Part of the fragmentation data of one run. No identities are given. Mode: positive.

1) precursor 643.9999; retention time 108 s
• 204.9688 — 29
• 213.9671 — 31
• 226.9673 — 29
• 231.9709 — 38
• 327.7238 — 31
• 334.1425 — 33
• 459.7155 — 30
• 544.0034 — 27
• 573.7274 — 36
• 602.0378 — 100
• 640.9492 — 29
• 641.0002 — 69
• 641.5013 — 37
• 642.0089 — 38

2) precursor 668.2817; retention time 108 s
• 188.0733 — 11
• 243.0751 — 14
• 244.0781 — 11
• 319.1358 — 46
• 362.0795 — 12
• 522.2138 — 35
• 523.2178 — 18
• 537.1814 — 10
• 540.0153 — 17
• 622.0302 — 100
• 622.9825 — 11
• 623.0436 — 17
• 641.0304 — 16
• 668.2764 — 30

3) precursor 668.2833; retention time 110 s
• 126.0541 — 32
• 186.0754 — 18
• 188.0689 — 32
• 204.0912 — 12
• 285.0842 — 15
• 302.1207 — 23
• 319.1369 — 22
• 320.1332 — 16
• 393.9691 — 11
• 455.9955 — 11
• 522.2166 — 74
• 523.2237 — 18
• 622.0300 — 100
• 668.2769 — 20

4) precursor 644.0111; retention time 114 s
• 240.1354 — 4
• 328.9258 — 4
• 395.9642 — 4
• 455.9927 — 4
• 512.2177 — 4
• 569.5049 — 6
• 570.5130 — 6
• 577.4717 — 4
• 602.0175 — 9
• 633.3734 — 4
• 640.9990 — 10
• 641.2099 — 4
• 641.5031 — 5
• 644.0094 — 100

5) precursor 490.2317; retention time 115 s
• 80.9503 — 9
• 129.1046 — 9
• 130.0674 — 9
• 159.0895 — 17
• 179.0045 — 11
• 199.0947 — 12
• 203.1034 — 100
• 209.0726 — 12
• 213.0411 — 8
• 243.1090 — 9
• 249.0252 — 11
• 264.1340 — 9
• 391.1043 — 11
• 429.2267 — 10

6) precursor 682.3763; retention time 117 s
• 169.0984 — 15
• 187.0338 — 11
• 197.1256 — 17
• 217.1139 — 10
• 266.1530 — 13
• 298.0859 — 11
• 301.2260 — 10
• 365.1267 — 11
• 395.2497 — 14
• 422.9861 — 9
• 466.2599 — 20
• 545.1833 — 10
• 584.0605 — 11
• 682.3782 — 100

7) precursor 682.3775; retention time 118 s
• 141.1040 — 20
• 142.1039 — 7
• 169.0986 — 14
• 195.1147 — 8
• 217.1229 — 7
• 294.1844 — 6
• 298.1746 — 10
• 318.1688 — 12
• 395.2167 — 7
• 449.2583 — 16
• 466.2596 — 10
• 467.2671 — 8
• 622.0189 — 10
• 682.3806 — 100

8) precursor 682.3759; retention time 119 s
• 141.1019 — 10
• 169.0966 — 12
• 170.1033 — 9
• 204.0854 — 6
• 217.1177 — 8
• 266.1504 — 7
• 298.1736 — 7
• 318.1664 — 5
• 396.2281 — 5
• 398.2401 — 4
• 466.2732 — 13
• 467.2608 — 6
• 622.0314 — 5
• 682.3825 — 100

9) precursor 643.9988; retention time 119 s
• 221.1120 — 31
• 256.1434 — 30
• 287.9439 — 30
• 297.9512 — 30
• 313.1935 — 35
• 439.9832 — 31
• 493.1799 — 32
• 553.0251 — 29
• 555.8770 — 31
• 559.0214 — 31
• 602.0139 — 81
• 603.0239 — 29
• 641.0063 — 100
• 641.5155 — 69

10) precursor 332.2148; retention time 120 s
• 99.9875 — 12
• 103.1235 — 9
• 140.0075 — 10
• 149.0584 — 100
• 187.1407 — 31
• 188.1500 — 13
• 190.0165 — 9
• 201.1233 — 10
• 215.1335 — 18
• 274.1527 — 18
• 282.1781 — 8
• 297.1696 — 8
• 304.9390 — 10
• 329.3514 — 10

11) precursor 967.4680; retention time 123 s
• 204.1095 — 7
• 227.1010 — 8
• 339.1806 — 12
• 356.4175 — 10
• 453.2700 — 10
• 526.2747 — 7
• 581.3010 — 7
• 607.2818 — 7
• 644.0248 — 8
• 682.3325 — 20
• 699.5528 — 8
• 699.9156 — 8
• 888.2177 — 11
• 967.4749 — 100

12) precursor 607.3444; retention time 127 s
• 167.1181 — 9
• 201.1204 — 10
• 217.1150 — 12
• 218.1178 — 9
• 225.1270 — 11
• 314.1779 — 22
• 337.0970 — 10
• 384.9241 — 13
• 391.2342 — 11
• 450.5175 — 11
• 508.6112 — 12
• 526.6541 — 9
• 561.9589 — 10
• 607.3392 — 100

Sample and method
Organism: Homo sapiens
MS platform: impact
Material: feces
Time: day 2
Extract: ethanol-water (9:1)
Method: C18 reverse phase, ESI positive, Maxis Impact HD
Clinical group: healthy
Data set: Malawi Legume Study
